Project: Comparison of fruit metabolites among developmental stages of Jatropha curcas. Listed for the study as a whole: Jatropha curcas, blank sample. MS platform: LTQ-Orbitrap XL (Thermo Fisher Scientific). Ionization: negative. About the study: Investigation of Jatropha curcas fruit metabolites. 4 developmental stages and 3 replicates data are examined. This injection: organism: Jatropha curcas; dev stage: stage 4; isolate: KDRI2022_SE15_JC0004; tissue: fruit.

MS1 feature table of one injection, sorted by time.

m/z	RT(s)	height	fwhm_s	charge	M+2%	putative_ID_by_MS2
162.953	2062	2.1e6	34	-	-
160.956	2069	3.1e6	9	-	-
220.959	2073	3.9e6	64	-	-
343.045	2073	1.1e6	11	1	-
218.961	2091	6.7e6	181	-	-
875.323	2096	1.2e6	895	-	-
160.956	2112	3.4e6	42	-	-
160.956	2121	3.3e6	23	-	-
162.953	2122	2.1e6	58	-	-
160.956	2145	3.5e6	14	-	-
179.056	2145	2.7e6	63	-	-
207.059	2149	2.2e6	104	-	-
433.234	2152	1.6e6	64	1	-
161.045	2156	8.1e5	312	-	-
160.956	2172	3.4e6	37	-	-
721.362	2186	5.7e6	11	1	8
481.255	2202	1.3e6	25	-	-
251.070	2205	3.9e7	13	1	1
503.148	2205	8.0e6	10	1	5
600.179	2205	1.7e6	12	1	6
287.047	2205	1.4e6	12	1	31
471.039	2205	1.2e6	13	1	61
293.175	2210	9.9e5	10	1	-
765.486	2220	4.9e7	14	1	8
1114.595	2220	3.1e6	19	1	18
811.491	2222	2.9e7	14	1	8
985.455	2222	5.0e6	15	1	56
721.460	2222	4.3e6	14	1	7
721.441	2222	8.7e5	10	1	14
801.462	2225	6.5e6	24	1	26
828.481	2227	1.4e6	21	1	10
721.363	2229	2.2e6	11	1	7
162.953	2238	2.2e6	20	-	-
220.959	2245	3.6e6	14	-	-
207.059	2248	2.3e6	110	-	-
659.392	2248	8.0e5	516	-	-
474.261	2273	1.9e6	11	1	-
348.101	2277	6.0e6	832	1	-
220.958	2277	3.9e6	28	-	-
160.956	2284	3.7e6	19	-	-
160.956	2301	3.6e6	25	-	-
723.378	2316	8.2e5	11	1	9
162.953	2319	2.4e6	62	-	-
440.927	2323	7.9e5	617	-	-
593.271	2330	5.3e6	14	1	4
162.953	2330	2.4e6	23	-	-
160.956	2331	3.8e6	44	-	-
160.956	2353	3.7e6	7	-	-
568.070	2358	1.0e6	675	-	-
1145.683	2361	9.1e5	580	-	-
162.953	2363	2.4e6	32	-	-
207.059	2363	2.2e6	195	-	-
160.956	2390	3.8e6	37	-	-
160.956	2393	3.9e6	12	-	-
218.961	2397	5.8e6	14	-	-
908.543	2411	4.4e6	13	1	10
898.514	2411	1.4e6	13	1	26
162.953	2420	2.5e6	48	-	-
220.958	2422	3.9e6	173	-	-
476.276	2431	2.8e6	11	1	2
218.961	2436	6.4e6	87	-	-
160.956	2436	3.8e6	23	-	-
179.056	2436	2.2e6	173	-	-
562.313	2438	1.5e6	16	1	7
559.310	2448	1.1e7	11	1	4
862.413	2448	9.8e5	11	1	13
162.953	2455	2.5e6	58	-	-
160.956	2461	3.7e6	12	-	-
160.956	2471	3.6e6	14	-	-
520.266	2478	8.4e5	16	1	3
160.956	2484	3.8e6	23	-	-
559.310	2485	2.8e6	11	1	4
577.266	2485	1.0e6	14	1	4
218.961	2492	6.3e6	445	-	-
483.271	2492	3.6e6	30	1	3	C22H44O9P-
160.956	2505	3.8e6	18	-	-
160.956	2522	4.0e6	19	-	-
160.956	2535	3.8e6	7	-	-
162.953	2542	2.5e6	67	-	-
160.956	2544	4.0e6	14	-	-
207.059	2544	2.2e6	76	-	-
160.956	2554	3.8e6	7	-	-
595.287	2554	2.8e6	18	1	7
485.274	2560	7.5e5	11	1	-
160.956	2561	3.9e6	12	-	-
160.956	2576	3.9e6	12	-	-
162.953	2577	2.5e6	21	-	-
561.326	2606	9.3e5	12	1	6
160.956	2618	4.1e6	23	-	-
160.956	2629	4.1e6	21	-	-
207.059	2630	2.2e6	41	-	-
207.059	2657	2.1e6	18	-	-
160.956	2664	4.2e6	28	-	-
162.953	2669	2.7e6	53	-	-
160.956	2671	4.1e6	16	-	-
749.531	2683	9.1e5	548	1	-
207.059	2698	2.1e6	208	-	-
160.956	2705	3.9e6	21	-	-
564.329	2705	1.3e6	25	1	4
160.956	2720	4.1e6	9	-	-
160.956	2736	4.2e6	14	-	-
160.956	2747	4.1e6	12	-	-
265.147	2747	3.5e6	18	1	4
160.956	2763	4.1e6	14	-	-
160.956	2772	4.0e6	30	-	-
431.219	2802	1.1e7	25	1	2
780.327	2802	9.6e5	26	1	8
152.995	2802	8.2e5	25	-	-
162.953	2814	2.6e6	21	-	-
162.953	2839	2.9e6	7	-	-
160.956	2851	4.4e6	23	-	-
162.953	2853	2.7e6	30	-	-
160.956	2860	4.2e6	11	-	-
697.210	2860	1.5e6	877	-	-
160.956	2879	4.3e6	11	-	-
160.956	2894	4.3e6	21	-	-
207.059	2895	1.8e6	18	-	-
160.956	2909	4.0e6	46	-	-
162.953	2909	2.8e6	34	-	-
207.059	2911	1.9e6	51	-	-
162.953	2943	2.6e6	19	-	-
162.953	2955	2.5e6	27	-	-
160.956	2964	3.8e6	23	-	-
309.173	2982	2.1e6	18	1	-
162.953	2987	2.8e6	30	-	-
160.956	2991	4.3e6	12	-	-
160.956	3016	4.3e6	16	-	-
160.956	3021	4.8e6	7	-	-
162.953	3023	3.1e6	48	1	-
160.956	3039	4.1e6	20	-	-
1179.430	3048	9.3e5	608	-	-
162.953	3062	2.5e6	9	-	-
160.956	3071	4.0e6	25	-	-
162.953	3071	2.6e6	23	-	-
353.199	3082	1.3e6	20	1	3
162.953	3091	2.8e6	44	-	-
1178.427	3091	1.8e6	609	-	-
160.956	3093	4.4e6	16	-	-
677.547	3093	3.8e6	427	1	33
751.566	3093	1.9e6	427	-	-
704.566	3104	7.7e5	210	1	-
752.569	3126	9.0e5	422	-	-
162.953	3155	2.3e6	11	-	-
861.540	3164	1.4e6	408	1	64
160.956	3202	3.6e6	40	-	-
162.953	3202	2.4e6	35	-	-
991.682	3220	1.9e6	419	-	-
160.956	3242	3.6e6	35	-	-
160.956	3262	3.6e6	34	-	-
293.178	3267	7.7e5	31	-	-
160.956	3304	3.6e6	13	-	-
160.956	3318	3.5e6	20	-	-
160.956	3331	3.4e6	24	-	-
162.953	3331	2.5e6	47	-	-
160.956	3376	3.6e6	58	-	-
990.679	3402	3.0e6	417	-	-
1064.698	3402	1.3e6	397	1	-
687.576	3415	8.4e6	404	1	7
761.594	3415	4.9e6	7	1	-
715.589	3415	1.9e6	6	-	-
